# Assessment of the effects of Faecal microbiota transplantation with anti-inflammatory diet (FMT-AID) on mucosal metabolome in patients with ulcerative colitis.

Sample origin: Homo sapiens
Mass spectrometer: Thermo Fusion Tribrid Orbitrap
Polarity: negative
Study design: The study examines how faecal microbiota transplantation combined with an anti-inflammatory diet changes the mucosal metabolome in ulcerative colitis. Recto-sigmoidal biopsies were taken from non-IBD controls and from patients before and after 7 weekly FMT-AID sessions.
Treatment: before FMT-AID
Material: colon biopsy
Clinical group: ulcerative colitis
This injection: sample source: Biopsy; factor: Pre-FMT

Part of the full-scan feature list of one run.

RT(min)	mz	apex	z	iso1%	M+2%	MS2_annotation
3.41	235.9263	1.5e6	-	-	-
3.41	207.9313	7.8e5	-	-	-
3.41	338.9893	7.0e5	-	-	-	C6H13O12P2-
3.43	190.9284	3.3e5	-	-	-
3.46	91.0035	1.9e6	-	-	-
3.52	239.9032	3.2e5	-	-	-
3.55	174.9560	5.6e5	-	-	-
3.55	145.9307	3.5e5	-	-	-
3.58	91.0035	1.9e6	-	-	-
3.58	89.0243	1.6e6	-	-	-
3.67	145.0505	3.5e5	1	7	-
3.73	312.0955	1.8e6	1	11	-
3.73	287.0460	1.6e6	1	9	4	C9H11N4O5S-
3.73	302.0666	5.5e5	1	10	29
3.78	112.9855	1.3e6	-	-	-
3.84	362.0513	5.7e5	1	11	-
3.87	347.0405	2.4e6	1	11	2	Inosine-5'-monophosphate, C10H13N4O8P [M-H]-
3.90	91.0036	1.9e6	-	-	-
3.90	89.0243	1.3e6	-	-	-
3.99	268.0755	4.8e6	1	8	-
3.99	535.1559	3.8e6	1	22	3	C20H23N8O10-
3.99	335.0618	2.0e6	1	11	1
3.99	303.0509	1.6e6	1	10	33
3.99	550.1668	1.2e6	1	20	-
3.99	330.0700	1.1e6	1	9	-	C10H12N5O8-
3.99	557.1378	6.3e5	1	19	-	C20H22N8NaO10-
3.99	267.0677	4.8e5	1	18	-
3.99	326.0573	4.8e5	1	11	4
3.99	411.9971	4.2e5	1	4	-
3.99	365.0420	3.4e5	1	14	-
3.99	135.0312	3.0e5	1	5	-
4.02	282.0850	7.2e6	1	11	1
4.02	350.0727	4.6e5	1	11	-
4.02	318.0618	3.4e5	1	9	-
4.02	328.0907	3.0e5	1	10	-	C11H14N5O7-
4.05	116.9285	2.6e6	-	-	-
4.05	131.0349	5.8e5	-	-	-
4.08	320.0628	1.7e6	1	11	1	C11H14NO10-
4.08	302.0523	5.5e5	1	10	-	C11H12NO9-
4.08	296.1000	3.6e5	-	-	-
4.08	350.1099	3.0e5	1	12	-	C13H20NO10-
4.11	259.0227	7.0e5	1	14	3
4.11	124.0073	4.5e5	-	-	-
4.11	146.0458	4.3e5	-	-	-
4.19	429.1264	1.6e6	1	17	2
4.22	190.9283	4.6e5	1	2	-
4.31	365.1354	4.5e5	1	17	-
4.42	164.0715	4.3e6	1	10	-	C9H11NO2 [M-H]-
4.42	232.0590	1.1e6	1	11	-
4.42	474.0733	3.8e5	1	22	4
4.42	277.0864	3.3e5	-	-	-	gamma-Glutamylmethionine, C10H18N2O5S [M-H]-
4.45	91.0034	1.5e6	-	-	-
4.48	283.0684	6.6e5	1	9	-
4.51	548.1038	9.1e5	1	18	4
4.60	587.1261	1.8e6	1	21	-
4.60	571.1311	9.3e5	-	-	-
4.68	131.0348	6.7e5	-	-	-
4.71	477.1729	5.1e5	1	20	-
4.77	89.0243	1.1e6	-	-	-
4.89	595.1426	5.1e5	1	19	4
4.89	309.1093	3.1e5	1	13	-	Glutamyltyrosine, C14H18N2O6 [M-H]-
4.94	91.0035	1.8e6	-	-	-
5.06	218.1034	3.2e6	1	10	-
5.09	611.1376	3.7e5	1	20	4
5.12	115.9206	1.1e6	-	-	-
5.12	207.9312	3.0e5	-	-	-
5.15	206.0458	1.7e6	1	10	-
5.18	727.4008	3.5e5	1	34	-	C32H55N8O11-
5.26	572.1155	5.7e5	1	18	4	C19H23N7O12P-
5.35	221.0932	3.5e5	1	11	-	C11H13N2O3-
5.38	149.0276	3.7e5	1	5	-
5.41	117.0553	4.5e6	1	6	1
5.41	185.0431	4.8e5	1	6	-
5.41	199.9783	3.4e5	-	-	-
5.47	116.9286	2.1e6	-	-	-
5.47	203.0826	1.8e6	1	11	-	C11H11N2O2-
5.49	271.0703	1.2e6	1	12	-	C12H12N2NaO4-
5.49	382.1010	5.5e5	1	15	-	S-N6-succinyladenosine, C14H17N5O8 [M-H]-
5.49	145.0505	4.3e5	-	-	-
5.58	142.0661	3.0e5	1	10	-
5.61	91.0035	1.6e6	-	-	-
5.61	227.1401	6.3e5	1	12	-	C11H19N2O3-
5.61	186.0559	6.0e5	1	10	-	C11H8NO2-
5.61	541.2999	3.2e5	1	21	-	C24H41N6O8-
5.67	91.0035	1.7e6	-	-	-
5.67	240.9942	4.3e5	-	-	-
5.73	181.0506	4.8e6	1	10	1
5.73	249.0382	4.5e5	1	10	-	C10H10NaO6-
5.84	190.0543	5.6e6	1	8	4
5.84	258.0420	4.4e5	1	8	4
5.87	137.0607	4.0e5	-	-	-
5.93	115.9206	1.5e6	-	-	-
6.02	112.9855	1.3e6	-	-	-	C2F3O2-
6.02	515.2842	3.5e5	1	23	-	C22H39N6O8-
6.02	588.1107	3.2e5	1	20	4
6.07	416.2157	5.2e5	1	16	-	C17H30N5O7-
6.07	137.0242	3.8e5	-	-	-
6.10	115.9206	1.6e6	-	-	-
6.13	137.0243	2.7e6	1	7	-
6.13	259.1302	1.5e6	1	12	-	C11H19N2O5-
